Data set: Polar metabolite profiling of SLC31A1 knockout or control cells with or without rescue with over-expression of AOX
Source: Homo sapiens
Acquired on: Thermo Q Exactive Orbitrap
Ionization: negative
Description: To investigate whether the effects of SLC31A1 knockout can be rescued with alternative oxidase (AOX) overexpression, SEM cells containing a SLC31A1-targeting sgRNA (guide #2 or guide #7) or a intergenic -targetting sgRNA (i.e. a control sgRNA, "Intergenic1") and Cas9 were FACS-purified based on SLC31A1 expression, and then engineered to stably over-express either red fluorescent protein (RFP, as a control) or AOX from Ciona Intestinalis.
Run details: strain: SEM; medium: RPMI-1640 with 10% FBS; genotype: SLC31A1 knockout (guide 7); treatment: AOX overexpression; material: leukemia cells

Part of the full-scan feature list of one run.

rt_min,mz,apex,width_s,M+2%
6.99,171.103,1.6e5,52,-
6.99,125.002,1.4e5,15,-
6.99,122.007,1.4e5,31,-
6.99,161.046,1.2e5,15,-
6.99,171.067,1.2e5,10,-
6.99,232.054,1.1e5,13,-
6.99,157.051,1.1e5,25,-
6.99,417.572,7.8e4,4,-
7.01,278.013,1.4e5,23,-
7.02,85.030,1.1e6,15,-
7.02,289.029,1.0e6,20,-
7.02,275.004,3.9e5,14,-
7.02,334.023,3.2e5,17,-
7.02,143.108,2.5e5,80,-
7.02,146.025,1.8e5,55,-
7.02,153.031,1.5e5,52,-
7.02,288.044,1.1e5,19,-
7.02,246.062,1.1e5,26,-
7.02,309.083,9.7e4,4,-
7.04,298.004,1.0e5,25,-
7.04,87.009,8.0e5,7,-
7.04,120.070,5.9e5,18,-
7.04,135.057,5.2e5,34,-
7.04,397.042,2.8e5,17,-
7.04,304.068,2.5e5,21,-
7.04,245.039,2.2e5,21,-
7.04,349.078,2.2e5,31,-
7.04,121.041,1.7e5,10,-
7.04,385.090,1.6e5,22,-
7.04,182.046,1.6e5,25,-
7.04,251.078,1.4e5,39,-
7.04,276.073,1.3e5,49,-
7.04,129.031,9.7e4,7,-
7.06,305.052,5.7e5,49,-
7.06,381.991,2.2e5,30,-
7.06,495.063,1.1e5,19,-
7.06,266.060,9.9e4,22,-
7.07,273.073,6.0e5,27,-
7.07,275.997,5.6e5,16,-
7.07,215.020,4.7e5,37,-
7.07,322.004,3.8e5,18,-
7.07,241.021,3.8e5,14,-
7.07,245.030,3.5e5,47,-
7.07,317.052,2.9e5,20,-
7.07,199.025,2.8e5,22,-
7.07,405.069,2.8e5,18,-
7.07,181.062,1.5e5,19,-
7.07,319.988,1.4e5,15,-
7.07,291.072,1.4e5,19,-
7.07,390.049,1.3e5,7,-
7.07,185.010,1.3e5,13,-
7.07,191.011,1.3e5,19,-
7.07,212.003,1.3e5,6,-
7.07,292.012,1.2e5,18,-
7.07,143.018,9.3e4,7,-
7.07,535.143,8.9e4,15,-
7.07,151.040,8.5e4,6,-
7.07,363.058,8.5e4,12,-
7.07,254.016,8.1e4,4,-
7.07,186.041,8.0e4,6,-
7.09,265.057,1.1e6,25,-
7.09,230.011,9.7e5,15,11
7.09,249.062,9.4e5,37,-
7.09,275.041,7.8e5,24,-
7.09,255.063,4.5e5,28,-
7.09,151.061,4.0e5,19,-
7.09,167.005,3.1e5,45,-
7.09,159.030,2.7e5,45,-
7.09,431.095,2.6e5,22,-
7.09,197.031,2.0e5,13,-
7.09,200.057,1.9e5,27,-
7.09,153.991,1.8e5,12,-
7.09,343.068,1.7e5,23,-
7.09,125.007,1.7e5,46,-
7.09,201.982,1.5e5,22,-
7.09,290.033,1.5e5,22,-
7.09,485.078,1.5e5,19,-
7.09,139.005,1.5e5,19,-
7.09,493.064,1.2e5,18,-
7.09,296.477,1.1e5,4,-
7.09,167.035,1.1e5,22,-
7.09,77.013,1.0e5,9,-
7.09,503.050,9.9e4,12,-
7.09,423.080,9.9e4,15,-
7.09,431.065,9.6e4,13,-
7.09,179.056,9.5e4,7,-
7.09,465.070,8.2e4,13,-
7.09,423.059,8.1e4,12,-
7.09,272.041,7.8e4,19,-
7.11,460.079,4.2e5,19,-
7.11,233.048,3.7e5,7,-
7.11,389.091,1.7e5,7,-
7.12,111.009,1.6e6,10,-
7.12,231.051,9.3e5,29,-
7.12,145.014,8.6e5,59,-
7.12,217.036,8.0e5,30,-
7.12,263.066,6.6e5,22,-
7.12,150.002,3.7e5,22,-
7.12,182.995,3.1e5,25,-
7.12,144.030,2.7e5,52,-
